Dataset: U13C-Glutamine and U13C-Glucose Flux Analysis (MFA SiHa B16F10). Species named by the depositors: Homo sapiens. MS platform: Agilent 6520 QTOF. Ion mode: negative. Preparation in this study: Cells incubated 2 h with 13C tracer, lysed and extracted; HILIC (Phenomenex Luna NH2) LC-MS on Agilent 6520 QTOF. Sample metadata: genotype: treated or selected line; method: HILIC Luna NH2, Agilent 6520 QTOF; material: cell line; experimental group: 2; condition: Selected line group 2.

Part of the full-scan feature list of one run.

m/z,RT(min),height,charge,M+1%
470.248,10.01,1.2e3,-,-
353.136,10.01,1.1e3,-,-
399.181,10.01,1.1e3,-,-
486.243,10.01,1.1e3,-,-
581.254,10.01,1.0e3,-,-
312.092,10.02,3.3e3,-,-
225.086,10.02,2.5e3,-,-
152.000,10.02,2.4e3,-,-
217.115,10.02,2.2e3,-,-
148.990,10.02,1.7e3,-,-
283.090,10.02,1.2e3,-,-
116.068,10.02,1.1e3,-,-
252.085,10.02,1.1e3,-,-
239.069,10.04,2.7e3,-,-
442.139,10.04,2.3e3,-,-
117.034,10.04,2.0e3,-,-
286.103,10.04,1.2e3,-,-
114.024,10.04,1.2e3,-,-
420.135,10.04,1.2e3,-,-
1013.038,10.04,1.2e3,-,-
279.071,10.06,1.1e3,-,-
271.989,10.06,1.1e3,-,-
415.167,10.06,1.0e3,-,-
160.061,10.07,3.2e3,-,-
408.079,10.07,2.1e3,-,-
255.091,10.07,1.2e3,-,-
92.035,10.07,1.1e3,-,-
288.985,10.09,3.4e3,-,-
408.083,10.09,2.6e3,-,-
272.986,10.09,2.2e3,-,-
196.009,10.09,1.9e3,-,-
405.071,10.09,1.7e3,-,-
282.079,10.09,1.6e3,-,-
269.981,10.09,1.3e3,-,-
135.046,10.09,1.1e3,-,-
199.071,10.11,2.8e3,-,-
422.103,10.11,2.1e3,-,-
419.092,10.11,1.3e3,-,-
287.985,10.11,1.1e3,-,-
802.562,10.12,1.7e3,-,-
290.998,10.12,1.5e3,-,-
116.071,10.12,1.4e3,-,-
129.019,10.12,1.1e3,-,-
146.042,10.14,1.5e3,-,-
276.055,10.16,1.7e3,-,-
319.130,10.16,1.7e3,-,-
423.103,10.16,1.6e3,-,-
304.066,10.17,2.5e3,-,-
316.118,10.17,1.4e3,-,-
215.042,10.19,2.3e3,-,-
212.021,10.21,2.9e3,-,-
272.005,10.21,1.8e3,-,-
522.279,10.21,1.2e3,1,51
226.088,10.22,3.1e3,-,-
465.168,10.22,1.9e3,-,-
794.570,10.22,1.2e3,-,-
211.073,10.27,1.4e3,-,-
804.597,10.27,1.3e3,-,-
399.059,10.27,1.3e3,-,-
278.063,10.27,1.2e3,-,-
276.063,10.29,2.4e3,-,-
164.039,10.29,1.9e3,-,-
549.177,10.29,1.8e3,1,40
444.202,10.29,1.5e3,-,-
171.138,10.29,1.2e3,-,-
558.359,10.29,1.1e3,-,-
144.030,10.31,1.7e3,-,-
324.078,10.31,1.7e3,-,-
373.164,10.31,1.1e3,-,-
255.084,10.34,2.3e3,-,-
453.178,10.34,1.2e3,-,-
137.035,10.36,1.9e3,-,-
401.055,10.36,1.4e3,-,-
391.288,10.37,3.1e3,1,33
392.069,10.37,1.9e3,-,-
208.068,10.37,1.7e3,-,-
399.056,10.37,1.2e3,-,-
465.171,10.39,1.6e3,-,-
147.084,10.39,1.2e3,-,-
215.047,10.41,2.1e3,-,-
439.166,10.41,2.0e3,-,-
237.091,10.41,2.0e3,-,-
263.002,10.41,1.1e3,-,-
157.122,10.42,1.5e3,-,-
285.099,10.44,3.4e3,-,-
289.060,10.46,1.8e3,-,-
140.011,10.46,1.5e3,-,-
217.062,10.47,3.2e3,-,-
309.112,10.47,1.9e3,-,-
144.066,10.47,1.2e3,-,-
130.042,10.49,3.1e3,-,-
283.264,10.49,2.2e3,-,-
129.041,10.51,2.9e3,-,-
372.109,10.51,2.3e3,-,-
156.005,10.51,2.3e3,-,-
272.008,10.51,1.3e3,-,-
302.000,10.51,1.1e3,-,-
340.108,10.51,1.0e3,-,-
227.200,10.52,1.5e3,-,-
392.075,10.52,1.3e3,-,-
